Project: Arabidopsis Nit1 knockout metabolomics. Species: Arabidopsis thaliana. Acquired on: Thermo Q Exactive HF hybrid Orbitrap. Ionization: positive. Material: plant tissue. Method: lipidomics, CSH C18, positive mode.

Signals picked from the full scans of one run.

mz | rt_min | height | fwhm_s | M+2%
894.0574 | 6.20 | 6.2e5 | 4 | -
953.6026 | 6.20 | 6.1e5 | 6 | -
223.1303 | 6.20 | 5.8e5 | 5 | -
893.0626 | 6.20 | 5.0e5 | 3 | -
223.1368 | 6.20 | 3.3e5 | 5 | -
214.1008 | 6.21 | 1.0e6 | 4 | -
878.5220 | 6.21 | 5.2e5 | 6 | -
852.6693 | 6.22 | 4.5e5 | 3 | -
684.2038 | 6.22 | 4.0e5 | 2 | -
980.6482 | 6.22 | 3.1e6 | 7 | -
568.4278 | 6.22 | 1.1e6 | 3 | -
751.5513 | 6.22 | 9.3e5 | 3 | -
937.5306 | 6.22 | 6.0e5 | 6 | -
1088.7062 | 6.22 | 4.8e5 | 7 | -
567.4210 | 6.22 | 4.7e5 | 3 | -
838.6579 | 6.23 | 2.3e6 | 3 | 24
917.5298 | 6.23 | 1.9e6 | 5 | -
552.4330 | 6.23 | 1.6e6 | 6 | -
870.6220 | 6.23 | 1.1e6 | 4 | 19
721.5577 | 6.23 | 9.6e5 | 5 | -
1090.7171 | 6.23 | 7.0e5 | 6 | -
569.4327 | 6.23 | 6.6e5 | 3 | -
796.6086 | 6.23 | 5.7e5 | 2 | -
938.7072 | 6.23 | 5.7e5 | 1 | -
909.5279 | 6.23 | 3.8e5 | 3 | -
304.2135 | 6.24 | 6.1e5 | 3 | -
233.1125 | 6.24 | 5.7e5 | 39 | -
844.6082 | 6.25 | 2.0e6 | 4 | 11
918.5288 | 6.25 | 9.0e5 | 4 | -
551.4253 | 6.25 | 5.4e5 | 4 | -
746.5712 | 6.26 | 1.1e6 | 3 | -
749.6242 | 6.27 | 3.2e6 | 3 | 17
679.6186 | 6.27 | 9.5e5 | 5 | -
826.6783 | 6.27 | 7.5e5 | 4 | -
553.4374 | 6.27 | 6.7e5 | 7 | -
896.6746 | 6.27 | 3.1e5 | 3 | -
939.5492 | 6.28 | 3.4e6 | 4 | 39
810.6020 | 6.28 | 9.5e5 | 4 | 20
961.5311 | 6.28 | 6.5e5 | 4 | 31
697.6286 | 6.28 | 6.3e5 | 5 | -
191.0706 | 6.28 | 5.2e5 | 9 | -
302.1450 | 6.28 | 4.9e5 | 4 | -
800.6613 | 6.28 | 4.7e5 | 5 | -
848.6603 | 6.28 | 4.6e5 | 3 | -
766.6520 | 6.28 | 4.2e5 | 2 | -
748.6150 | 6.28 | 4.0e5 | 3 | -
535.4311 | 6.28 | 3.3e5 | 4 | -
543.4934 | 6.28 | 6.0e5 | 4 | -
732.6662 | 6.28 | 4.3e5 | 3 | -
812.6954 | 6.28 | 4.1e5 | 3 | -
737.6225 | 6.28 | 3.2e5 | 3 | -
907.5353 | 6.29 | 2.4e6 | 4 | 21
789.6170 | 6.29 | 1.5e6 | 5 | 21
782.6452 | 6.31 | 3.8e5 | 8 | -
152.6324 | 6.32 | 1.4e6 | 3 | -
152.6364 | 6.32 | 9.1e5 | 3 | -
263.2373 | 6.32 | 6.4e5 | 3 | -
152.8832 | 6.32 | 5.9e5 | 3 | -
535.4730 | 6.32 | 3.5e5 | 3 | -
631.4709 | 6.33 | 3.0e6 | 4 | 13
593.5150 | 6.33 | 2.0e6 | 3 | 6
680.6213 | 6.33 | 9.5e5 | 5 | -
683.4845 | 6.33 | 8.2e5 | 4 | -
153.8711 | 6.33 | 6.4e5 | 3 | -
532.4402 | 6.33 | 4.0e5 | 18 | -
152.8872 | 6.33 | 3.9e5 | 3 | -
153.8752 | 6.33 | 3.9e5 | 3 | -
666.6038 | 6.33 | 3.8e5 | 5 | -
889.5245 | 6.33 | 3.1e5 | 3 | -
673.4561 | 6.33 | 1.1e6 | 4 | 29
663.4547 | 6.33 | 4.7e5 | 8 | -
652.5895 | 6.33 | 3.2e5 | 4 | -
931.5966 | 6.36 | 1.1e6 | 4 | -
129.1024 | 6.36 | 3.9e5 | 10 | -
536.6140 | 6.36 | 5.3e5 | 4 | -
214.0345 | 6.36 | 3.5e5 | 7 | -
214.1016 | 6.37 | 1.2e6 | 14 | -
226.9516 | 6.37 | 3.6e5 | 4 | -
413.2668 | 6.38 | 1.1e6 | 6 | -
657.4867 | 6.38 | 7.9e5 | 4 | -
551.4258 | 6.38 | 4.5e5 | 4 | -
602.5226 | 6.38 | 3.2e5 | 3 | -
664.5896 | 6.38 | 1.4e6 | 4 | -
601.5198 | 6.38 | 5.0e5 | 4 | -
856.6889 | 6.39 | 1.3e6 | 4 | 14
214.1022 | 6.40 | 1.3e6 | 6 | -
214.0743 | 6.40 | 6.2e5 | 15 | -
663.5684 | 6.40 | 3.6e5 | 3 | -
159.0306 | 6.41 | 8.2e5 | 14 | -
214.1458 | 6.41 | 3.8e5 | 7 | -
195.1577 | 6.41 | 3.2e5 | 33 | -
878.6706 | 6.41 | 1.9e6 | 4 | -
794.5687 | 6.41 | 1.8e6 | 4 | 15
852.6551 | 6.41 | 1.7e6 | 3 | 18
830.6731 | 6.41 | 1.1e6 | 5 | 15
866.6661 | 6.41 | 7.5e5 | 4 | 20
816.5500 | 6.41 | 7.0e5 | 3 | -
798.6029 | 6.41 | 6.0e5 | 5 | -
214.1057 | 6.41 | 4.9e5 | 12 | -
769.4874 | 6.41 | 4.2e5 | 6 | -
